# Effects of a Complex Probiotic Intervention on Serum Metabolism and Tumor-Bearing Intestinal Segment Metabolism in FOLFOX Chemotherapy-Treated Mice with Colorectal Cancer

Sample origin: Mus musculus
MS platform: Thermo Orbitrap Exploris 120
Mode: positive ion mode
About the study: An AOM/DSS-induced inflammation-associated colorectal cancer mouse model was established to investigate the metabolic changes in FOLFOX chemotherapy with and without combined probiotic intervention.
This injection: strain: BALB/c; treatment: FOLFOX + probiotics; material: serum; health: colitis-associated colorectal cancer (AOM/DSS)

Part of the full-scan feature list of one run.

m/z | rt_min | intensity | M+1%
867.382 | 4.59 | 3.0e5 | 88
920.902 | 4.59 | 2.8e5 | -
971.375 | 4.59 | 2.7e5 | 90
1095.289 | 4.59 | 2.4e5 | 157
971.263 | 4.59 | 2.1e5 | 115
94.378 | 4.59 | 1.9e5 | -
178.059 | 4.59 | 1.9e5 | -
1038.895 | 4.59 | 1.7e5 | -
876.339 | 4.59 | 1.6e5 | -
1038.770 | 4.59 | 1.5e5 | -
415.135 | 4.59 | 1.4e5 | -
266.173 | 4.59 | 1.2e5 | -
969.484 | 4.59 | 1.2e5 | -
98.975 | 4.59 | 1.1e5 | -
1094.792 | 4.59 | 1.1e5 | -
1186.881 | 4.59 | 1.1e5 | -
1097.538 | 4.59 | 1.0e5 | 126
1186.740 | 4.59 | 1.0e5 | -
367.066 | 4.59 | 9.6e4 | -
787.605 | 4.59 | 7.1e4 | -
252.157 | 4.59 | 7.0e4 | -
1090.793 | 4.60 | 4.8e5 | 33
1092.417 | 4.60 | 3.6e5 | 148
281.048 | 4.60 | 3.3e5 | -
887.389 | 4.60 | 2.8e5 | 75
971.486 | 4.60 | 2.5e5 | -
1090.416 | 4.60 | 2.5e5 | 187
1093.915 | 4.60 | 2.4e5 | -
1095.413 | 4.60 | 2.0e5 | 92
1091.165 | 4.60 | 1.9e5 | 89
1038.647 | 4.60 | 1.7e5 | -
971.818 | 4.60 | 1.6e5 | -
1094.415 | 4.60 | 1.5e5 | -
1090.290 | 4.60 | 1.5e5 | 79
973.485 | 4.60 | 1.2e5 | 174
973.927 | 4.60 | 1.2e5 | 96
879.380 | 4.60 | 1.2e5 | -
876.141 | 4.60 | 1.2e5 | 117
972.146 | 4.60 | 1.1e5 | -
874.437 | 4.60 | 1.1e5 | -
